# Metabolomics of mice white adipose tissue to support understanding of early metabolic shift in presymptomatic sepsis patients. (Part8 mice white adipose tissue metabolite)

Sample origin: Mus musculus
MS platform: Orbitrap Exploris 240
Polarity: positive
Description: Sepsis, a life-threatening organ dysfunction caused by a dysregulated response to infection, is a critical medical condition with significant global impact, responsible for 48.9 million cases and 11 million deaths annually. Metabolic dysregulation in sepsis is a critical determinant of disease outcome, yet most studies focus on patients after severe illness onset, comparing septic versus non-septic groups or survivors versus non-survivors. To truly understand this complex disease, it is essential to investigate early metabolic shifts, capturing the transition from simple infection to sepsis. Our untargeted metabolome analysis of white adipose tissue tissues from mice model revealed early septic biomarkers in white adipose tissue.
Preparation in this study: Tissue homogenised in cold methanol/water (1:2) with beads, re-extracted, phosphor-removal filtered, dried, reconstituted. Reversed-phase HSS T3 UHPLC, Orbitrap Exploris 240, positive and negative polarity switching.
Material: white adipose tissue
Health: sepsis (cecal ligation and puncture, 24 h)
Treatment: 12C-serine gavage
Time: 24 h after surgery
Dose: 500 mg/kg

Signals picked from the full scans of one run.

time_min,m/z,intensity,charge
11.51,87.080,2.6e7,-
11.54,570.458,7.2e5,1
11.57,526.431,8.4e5,1
11.60,73.065,6.2e6,-
11.61,482.405,8.0e5,1
11.64,438.379,6.5e5,-
11.74,73.065,6.3e6,-
11.74,371.316,1.1e6,1
11.79,73.065,6.2e6,-
11.84,430.389,6.7e5,1
11.85,87.080,2.4e7,-
11.86,73.065,6.3e6,-
11.92,526.431,7.8e5,1
11.93,440.410,6.8e5,1
11.94,87.080,2.7e7,-
11.96,482.405,6.5e5,-
12.12,87.080,2.5e7,-
12.15,87.080,2.6e7,-
12.19,73.065,6.3e6,-
12.19,256.263,4.3e6,1
12.19,278.245,7.9e5,1
12.26,87.080,2.7e7,-
12.39,72.081,4.9e6,-
12.42,353.266,1.2e6,1
12.46,73.065,6.2e6,-
12.54,73.065,5.7e6,-
12.64,72.081,4.5e6,-
12.72,87.080,2.6e7,-
12.76,73.065,5.7e6,-
12.78,87.080,2.5e7,1
12.84,73.065,6.1e6,-
12.87,132.958,1.9e6,-
12.92,282.279,1.2e6,1
12.95,132.958,2.0e6,1
12.96,72.081,4.9e6,-
12.99,73.065,6.3e6,-
13.00,87.080,2.7e7,-
13.01,353.266,1.7e7,1
13.01,313.274,5.5e6,1
13.02,331.284,1.2e7,1
13.02,348.311,2.3e6,1
13.02,369.240,1.6e6,1
13.02,683.543,7.2e5,1
13.04,101.096,5.4e6,-
13.16,87.080,2.6e7,-
13.19,73.065,6.1e6,-
13.24,101.096,5.3e6,-
13.29,72.081,4.4e6,-
13.31,87.080,2.6e7,-
13.33,73.065,6.1e6,-
13.40,87.080,2.6e7,-
13.45,87.080,2.5e7,-
13.53,87.080,2.6e7,-
13.59,101.096,5.3e6,-
13.60,87.080,2.6e7,-
13.60,73.065,6.1e6,-
13.63,97.076,1.2e6,-
13.80,101.096,5.2e6,-
13.88,73.065,6.4e6,-
13.97,73.065,6.3e6,-
14.06,87.080,2.7e7,-
14.06,73.065,6.8e6,-
14.08,132.958,1.9e6,-
14.12,73.065,6.1e6,-
14.13,101.096,5.4e6,-
14.22,73.065,6.1e6,-
14.32,73.065,6.2e6,-
14.52,73.065,6.1e6,-
14.61,87.080,2.7e7,-
14.65,312.326,2.8e6,1
14.66,87.080,2.6e7,-
14.69,87.080,2.5e7,-
14.76,73.065,6.1e6,-
